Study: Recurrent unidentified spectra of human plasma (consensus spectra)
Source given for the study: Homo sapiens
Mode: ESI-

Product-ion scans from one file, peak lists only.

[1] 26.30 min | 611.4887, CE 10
* 328.9662, 1
* 611.4873, 100

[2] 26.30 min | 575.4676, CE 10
* 574.4537, 4
* 575.4670, 100

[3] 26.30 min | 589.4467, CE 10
* 588.4320, 1
* 589.4454, 100

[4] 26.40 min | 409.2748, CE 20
* 409.2747, 100
* 409.3299, 4

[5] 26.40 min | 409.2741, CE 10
* 409.2740, 100
* 409.3293, 4

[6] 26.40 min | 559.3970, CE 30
* 447.3835, 3
* 485.3600, 34
* 486.3629, 6
* 541.3859, 16
* 542.3899, 3
* 559.3967, 100

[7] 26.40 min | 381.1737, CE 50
* 83.9310, 4
* 84.9388, 21
* 99.9259, 21
* 100.9337, 29
* 116.9285, 100
* 117.9287, 7

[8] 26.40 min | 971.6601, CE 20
* 152.9955, 23
* 299.2589, 9
* 433.2355, 100
* 434.2390, 10

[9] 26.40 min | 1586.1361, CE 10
* 744.5525, 10
* 766.5385, 12
* 804.5741, 88
* 805.5773, 23
* 826.5590, 100
* 827.5626, 25

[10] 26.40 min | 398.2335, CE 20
* 397.3321, 1
* 398.2332, 100

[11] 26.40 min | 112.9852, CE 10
* 68.9955, 100
* 112.9852, 56

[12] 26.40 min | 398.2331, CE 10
* 397.3319, 2
* 398.2328, 100

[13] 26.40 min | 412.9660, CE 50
* 83.9310, 4
* 96.9603, 6
* 118.9929, 92
* 168.9895, 100
* 169.1598, 6
* 215.1649, 7
* 218.9862, 82
* 329.1021, 5
* 355.1184, 11
* 367.3213, 6

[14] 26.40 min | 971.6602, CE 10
* 299.2584, 5
* 433.2352, 100
* 434.2387, 10

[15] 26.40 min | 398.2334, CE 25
* 397.3321, 1
* 398.2332, 100

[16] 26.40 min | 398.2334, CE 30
* 379.3216, 1
* 398.2332, 100

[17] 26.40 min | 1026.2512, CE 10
* 91.0217, 9
* 165.0404, 100
* 166.0397, 7
* 223.0279, 7
* 239.0592, 58
* 240.0593, 9
* 297.0467, 4
* 313.0779, 34
* 314.0786, 8

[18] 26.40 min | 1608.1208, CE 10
* 766.5384, 10
* 826.5592, 100
* 827.5622, 26

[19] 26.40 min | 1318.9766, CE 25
* 519.4040, 4
* 537.4153, 100
* 538.4185, 17

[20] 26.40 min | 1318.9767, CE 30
* 303.2325, 4
* 519.4047, 14
* 537.4153, 100
* 538.4186, 17

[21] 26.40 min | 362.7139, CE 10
* 318.9793, 5
* 362.7139, 100

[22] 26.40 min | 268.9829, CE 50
* 118.9925, 8
* 126.9049, 100

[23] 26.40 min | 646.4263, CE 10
* 364.1699, 1
* 646.4257, 100

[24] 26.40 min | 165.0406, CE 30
* 74.9904, 5
* 91.0217, 6
* 93.0011, 11
* 149.0093, 100
* 150.0081, 5
* 165.0407, 4

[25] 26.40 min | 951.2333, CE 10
* 91.0218, 17
* 165.0405, 100
* 223.0279, 10
* 239.0593, 74
* 240.0595, 4
* 297.0468, 9
* 313.0781, 84
* 314.0785, 8

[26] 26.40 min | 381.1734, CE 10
* 381.1731, 100
* 381.3000, 1
* 381.3366, 2

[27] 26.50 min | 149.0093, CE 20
* 74.9906, 1
* 93.0011, 2
* 149.0092, 100

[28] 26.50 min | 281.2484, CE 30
* 96.9599, 1
* 281.2483, 100

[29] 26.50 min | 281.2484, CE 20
* 280.2364, 2
* 280.9834, 1
* 281.2483, 100

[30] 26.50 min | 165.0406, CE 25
* 91.0217, 4
* 93.0012, 7
* 149.0093, 100
* 150.0084, 6
* 165.0409, 10

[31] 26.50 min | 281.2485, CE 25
* 280.2364, 2
* 280.6220, 1
* 281.2483, 100

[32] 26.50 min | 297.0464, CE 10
* 296.1126, 1
* 296.2306, 2
* 296.9771, 3
* 297.0462, 73
* 297.1521, 14
* 297.2425, 100

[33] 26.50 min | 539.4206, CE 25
* 476.4183, 2
* 520.4074, 20
* 521.4114, 8
* 539.4216, 100

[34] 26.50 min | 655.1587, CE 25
* 74.9913, 5
* 91.0228, 100
* 93.0019, 6
* 149.0098, 5
* 165.0414, 84
* 223.0288, 28
* 239.0598, 10
* 297.0472, 12
* 299.0261, 4

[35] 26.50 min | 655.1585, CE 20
* 91.0227, 100
* 93.0016, 3
* 165.0413, 94
* 223.0287, 18
* 239.0600, 19
* 297.0471, 19
* 299.0267, 4
* 313.0787, 13
* 433.0106, 5

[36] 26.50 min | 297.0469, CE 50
* 74.9907, 4
* 93.0013, 7
* 149.0095, 100
* 183.0120, 27
* 183.1388, 5
* 184.0193, 4
* 223.0278, 8
* 264.9845, 32
* 265.9841, 6
* 282.9940, 4

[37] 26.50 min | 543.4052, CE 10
* 542.3886, 1
* 542.4417, 5
* 543.2917, 3
* 543.4040, 100
* 543.4385, 1

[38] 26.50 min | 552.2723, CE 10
* 327.2320, 2
* 552.2717, 100

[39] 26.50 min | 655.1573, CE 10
* 89.0237, 5
* 91.0216, 33
* 165.0401, 84
* 166.0394, 4
* 223.0269, 4
* 239.0588, 29
* 297.0462, 17
* 313.0774, 100
* 314.0777, 10

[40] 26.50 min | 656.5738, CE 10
* 148.3368, 1
* 148.3673, 3
* 148.3888, 4
* 148.4025, 2
* 148.4282, 1
* 656.5735, 100

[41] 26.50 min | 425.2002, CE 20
* 96.9601, 1
* 406.3402, 1
* 425.2000, 100

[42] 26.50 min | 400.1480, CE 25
* 99.9261, 3
* 103.9130, 12
* 118.9001, 15
* 119.9079, 6
* 135.9028, 7
* 320.1814, 1
* 364.1712, 40
* 365.1736, 9
* 400.1477, 100

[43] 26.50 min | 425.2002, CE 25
* 96.9601, 6
* 326.1548, 1
* 362.3513, 1
* 406.3407, 2
* 407.3460, 1
* 425.2000, 100

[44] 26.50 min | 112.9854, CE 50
* 68.9955, 100

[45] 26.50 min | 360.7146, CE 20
* 126.9044, 3
* 317.2842, 1
* 360.7141, 100

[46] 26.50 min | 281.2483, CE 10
* 280.2362, 2
* 280.6222, 1
* 280.9830, 1
* 281.2482, 100

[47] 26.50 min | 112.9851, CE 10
* 68.9954, 100
* 112.9850, 60

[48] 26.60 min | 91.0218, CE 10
* 74.9905, 32
* 91.0218, 100

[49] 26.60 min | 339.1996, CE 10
* 339.1995, 100
* 339.2521, 2
* 339.2883, 1
* 339.3261, 1

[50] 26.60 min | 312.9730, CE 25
* 68.9958, 17
* 91.0221, 36
* 112.9857, 52
* 118.9927, 84
* 255.2329, 3
* 268.9829, 100
* 295.2276, 15

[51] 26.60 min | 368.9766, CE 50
* 96.9601, 37
* 118.9925, 100
* 168.9892, 34

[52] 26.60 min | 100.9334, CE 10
* 99.9255, 29
* 100.9042, 1
* 100.9333, 100
* 101.0239, 1

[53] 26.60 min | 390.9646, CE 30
* 130.9926, 19
* 134.9875, 25
* 196.9842, 19
* 230.9861, 100
* 255.2329, 63
* 263.1288, 66
* 280.9829, 68
* 283.2639, 34
* 346.3195, 47
* 347.3318, 24

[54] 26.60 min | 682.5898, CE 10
* 61.9878, 2
* 635.6166, 3
* 636.6283, 1
* 682.5870, 100

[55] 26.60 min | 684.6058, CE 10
* 61.9878, 1
* 638.6096, 1
* 684.6037, 100

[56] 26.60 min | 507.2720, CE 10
* 279.2323, 1
* 507.2717, 100

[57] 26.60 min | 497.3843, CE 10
* 496.4078, 10
* 497.3842, 100
* 497.4181, 8

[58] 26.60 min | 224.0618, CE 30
* 96.9602, 100
* 126.9051, 3
* 224.0616, 13

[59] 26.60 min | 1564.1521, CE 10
* 744.5537, 11
* 804.5743, 100
* 805.5779, 25

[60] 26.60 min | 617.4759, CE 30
* 78.9595, 4
* 152.9959, 3
* 224.0616, 5
* 313.2378, 3
* 335.2206, 5
* 364.3593, 1
* 617.4757, 100
